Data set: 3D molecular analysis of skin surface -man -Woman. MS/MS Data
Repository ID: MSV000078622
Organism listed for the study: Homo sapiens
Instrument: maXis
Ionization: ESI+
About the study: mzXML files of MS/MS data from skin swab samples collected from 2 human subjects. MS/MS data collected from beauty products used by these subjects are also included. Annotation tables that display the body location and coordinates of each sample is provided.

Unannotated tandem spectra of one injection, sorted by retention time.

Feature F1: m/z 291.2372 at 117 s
"m/z (Th)","INTENSITY %"
"274.2297","33"
"273.2182","41"
"256.9450","38"
"253.2014","26"
"235.0300","32"
"227.9507","25"
"219.0139","31"
"160.1339","100"
"111.9812","25"
"98.0928","32"

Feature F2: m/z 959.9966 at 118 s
"m/z (Th)","INTENSITY %"
"958.0171","100"
"868.3438","53"
"804.7390","58"
"712.8363","71"
"680.8398","55"
"555.7967","60"
"473.9466","51"
"370.9480","70"
"333.3929","68"
"305.9244","75"

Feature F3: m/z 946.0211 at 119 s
"m/z (Th)","INTENSITY %"
"943.9940","100"
"864.9054","8"
"774.7462","8"
"650.2883","11"
"547.7948","8"
"468.9479","11"
"408.9200","9"
"389.1863","10"
"354.8844","12"
"333.2076","10"

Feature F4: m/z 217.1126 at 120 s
"m/z (Th)","INTENSITY %"
"215.0913","96"
"215.0650","100"
"193.0060","67"
"180.9461","61"
"176.9243","23"
"165.0868","44"
"152.9938","65"
"140.9116","61"
"134.9967","72"

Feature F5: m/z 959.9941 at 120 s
"m/z (Th)","INTENSITY %"
"957.9918","90"
"809.1136","63"
"780.8168","75"
"714.0107","68"
"693.9651","62"
"531.3179","62"
"454.4501","100"
"366.4052","78"
"335.9190","59"
"300.9091","57"

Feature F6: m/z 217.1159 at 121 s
"m/z (Th)","INTENSITY %"
"215.0884","56"
"198.0558","69"
"191.0565","75"
"181.0585","70"
"176.9825","64"
"164.9999","62"
"161.0619","56"
"159.1485","100"
"156.1380","97"
"154.9988","67"

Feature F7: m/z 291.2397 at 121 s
"m/z (Th)","INTENSITY %"
"274.2359","19"
"273.2151","28"
"253.1853","15"
"227.8918","15"
"209.9455","16"
"193.9747","17"
"161.8862","17"
"160.1324","100"
"158.1134","16"
"98.0651","19"

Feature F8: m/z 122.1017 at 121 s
"m/z (Th)","INTENSITY %"
"120.0078","97"
"106.0624","100"

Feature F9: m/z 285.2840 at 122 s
"m/z (Th)","INTENSITY %"
"265.2039","92"
"265.1294","100"
"263.9485","88"
"250.8573","79"
"247.2511","83"
"247.1929","92"
"240.9942","96"
"229.0226","75"
"225.9435","92"
"157.1266","73"

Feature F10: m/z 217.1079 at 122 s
"m/z (Th)","INTENSITY %"
"215.1964","67"
"214.9804","91"
"201.9928","43"
"193.0004","100"
"186.9287","88"
"177.2050","10"
"174.9934","79"
"132.9584","79"

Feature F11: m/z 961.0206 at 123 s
"m/z (Th)","INTENSITY %"
"940.9842","74"
"845.3779","73"
"795.5531","58"
"695.0401","52"
"694.7936","52"
"651.0849","66"
"545.9845","64"
"514.8264","55"
"441.9142","74"
"133.9791","100"

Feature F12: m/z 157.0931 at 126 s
"m/z (Th)","INTENSITY %"
"116.9711","56"
"109.1024","98"
"106.9907","100"
